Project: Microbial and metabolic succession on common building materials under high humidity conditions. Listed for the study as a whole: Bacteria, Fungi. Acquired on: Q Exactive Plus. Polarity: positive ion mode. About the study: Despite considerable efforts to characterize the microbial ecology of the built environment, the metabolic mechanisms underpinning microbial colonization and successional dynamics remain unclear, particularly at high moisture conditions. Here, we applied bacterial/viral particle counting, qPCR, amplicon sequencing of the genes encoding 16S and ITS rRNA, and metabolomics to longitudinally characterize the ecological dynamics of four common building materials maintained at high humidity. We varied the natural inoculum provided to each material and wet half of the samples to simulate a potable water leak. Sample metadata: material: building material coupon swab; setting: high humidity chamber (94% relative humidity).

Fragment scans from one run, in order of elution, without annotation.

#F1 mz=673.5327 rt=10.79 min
Mass: 360.2376 328.2639 305.2294 304.2285 292.3425 286.2196 210.9559 148.8079 127.8624 117.0729 113.9381 93.0370 89.0605 76.0262 75.0266
Intensity: 2 11 2 22 1 14 1 1 1 43 2 32 2 2 100

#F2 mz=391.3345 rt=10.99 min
Mass: 366.8040 328.2657 304.2291 298.7520 286.2189 186.2215 149.0230 117.0733 114.0916 93.0367 75.0266 61.9298 57.0705
Intensity: 5 7 32 5 17 18 100 29 8 15 44 3 5

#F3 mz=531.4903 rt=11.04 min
Mass: 304.2294 300.3346 221.8949 202.0640 186.2211 185.1153 171.8411 165.0942 127.8779 127.8686 117.0728 105.0009 99.0075 96.9918 93.0368 90.0268 75.0266 71.0862 54.9985
Intensity: 8 6 6 5 100 10 6 5 6 5 6 29 5 4 6 6 23 5 5

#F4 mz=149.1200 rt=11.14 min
Mass: 121.0283 111.0441 105.0333 93.0337 73.0653 65.0391 59.0498
Intensity: 64 10 10 3 100 5 45

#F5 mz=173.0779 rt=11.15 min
Mass: 173.0782 167.0306 112.9395 111.0435 109.1010 82.0442 67.0548 55.9573
Intensity: 100 8 7 7 11 6 9 6

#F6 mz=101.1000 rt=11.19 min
Mass: 74.0970 66.0747 59.0610 55.0550
Intensity: 29 19 100 20

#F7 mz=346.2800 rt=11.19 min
Mass: 305.2317 304.2293 296.0610 287.2213 286.2187 260.2399 242.2298 230.2107 117.0730 93.0369 76.0300 76.0261 75.0266
Intensity: 11 80 1 7 50 3 3 5 30 30 1 3 100

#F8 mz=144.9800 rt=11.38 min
Mass: 144.9815 131.9618 121.9661 103.9558 100.1123 78.9879 62.9297
Intensity: 5 4 89 100 7 3 19

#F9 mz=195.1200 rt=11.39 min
Mass: 195.1231 133.0860 113.9640 104.0154 89.0600
Intensity: 11 32 12 7 100

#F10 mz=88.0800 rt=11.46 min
Mass: 88.0761 72.0449 70.0658
Intensity: 100 7 24

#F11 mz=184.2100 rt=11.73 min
Mass: 169.0790 167.0994 143.0632 117.9801 97.1016 93.0368 90.0230 83.0860 75.0266 69.9210 69.0705 69.0453 55.0549
Intensity: 7 100 61 3 2 9 1 3 28 1 3 20 1

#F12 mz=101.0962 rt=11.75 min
Mass: 84.6975 84.2155 74.0970 70.6729 67.7460 66.3517 59.0610 56.6210 52.6637
Intensity: 19 14 69 17 14 15 100 15 13

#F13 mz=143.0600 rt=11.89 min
Mass: 143.0631 110.0223 93.0372 75.0266 69.0453
Intensity: 100 3 5 15 42

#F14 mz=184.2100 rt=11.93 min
Mass: 169.0787 167.0994 143.0631 117.9799 99.9693 97.1013 93.0369 83.0857 75.0265 69.0701 69.0452
Intensity: 8 100 67 1 1 1 10 2 23 4 22

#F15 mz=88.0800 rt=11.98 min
Mass: 88.0760 72.0449 70.0656
Intensity: 100 8 23

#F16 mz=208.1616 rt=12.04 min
Mass: 101.0600 74.0689 73.8798 73.0653 59.0497
Intensity: 11 10 7 100 46

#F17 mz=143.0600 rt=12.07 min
Mass: 143.0631 93.0368 75.0265 72.9196 69.0452
Intensity: 100 8 13 6 50

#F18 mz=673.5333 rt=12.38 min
Mass: 330.7860 328.2662 304.2284 286.2204 212.0904 166.8312 117.0729 93.0370 75.0265 61.0042 50.9856
Intensity: 2 14 23 10 2 3 37 23 100 2 2

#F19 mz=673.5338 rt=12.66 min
Mass: 497.6698 481.3951 328.2646 304.2304 286.2213 194.1879 145.8931 117.0730 103.1279 93.0369 77.8942 75.0266
Intensity: 4 4 20 30 17 4 3 45 3 27 3 100

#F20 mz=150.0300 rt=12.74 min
Mass: 150.0262 138.9116 121.0287 73.0654 59.0498
Intensity: 100 6 12 31 8

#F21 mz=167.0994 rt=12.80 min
Mass: 167.0993 151.0957 149.0232 117.9228 111.0209 102.9498 89.0599 74.0687 73.9768 73.0653 66.9846
Intensity: 100 7 32 5 12 6 11 5 5 9 4

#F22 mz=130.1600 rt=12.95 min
Mass: 130.1588 90.0217 88.1124 72.9189
Intensity: 100 7 11 7

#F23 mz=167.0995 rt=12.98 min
Mass: 167.0990 151.0962 149.0232 111.0207 89.0602 87.0926
Intensity: 100 7 29 10 12 7

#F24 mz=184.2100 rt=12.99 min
Mass: 169.0785 167.0994 148.8116 143.0632 97.1015 93.0368 83.0858 75.0266 69.0705 69.0452
Intensity: 8 100 1 64 2 9 2 23 2 22

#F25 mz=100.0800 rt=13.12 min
Mass: 83.0859 59.0610
Intensity: 100 90

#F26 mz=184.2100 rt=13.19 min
Mass: 169.0785 167.0993 143.0630 111.0911 97.1008 93.0369 83.0854 75.0265 69.0704 69.0452
Intensity: 9 100 68 1 1 9 1 25 3 20

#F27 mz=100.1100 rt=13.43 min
Mass: 100.1122 83.0857 59.0609 55.0548
Intensity: 31 93 100 18

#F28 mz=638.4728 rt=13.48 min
Mass: 616.8390 601.3102 589.2547 463.4666 323.8189 301.1390 118.1564 112.0694 99.9315 89.8680 50.0184
Intensity: 10 9 9 12 9 100 6 7 6 6 5

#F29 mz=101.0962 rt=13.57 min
Mass: 74.0969 72.9183 59.0610 55.0550
Intensity: 44 9 100 8

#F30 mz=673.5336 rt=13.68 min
Mass: 360.2355 339.1951 328.2645 322.9709 313.2603 304.2299 286.2190 258.3173 191.1189 148.8135 117.0731 93.0370 76.0260 75.0266
Intensity: 2 2 11 2 2 26 15 2 2 2 45 30 2 100
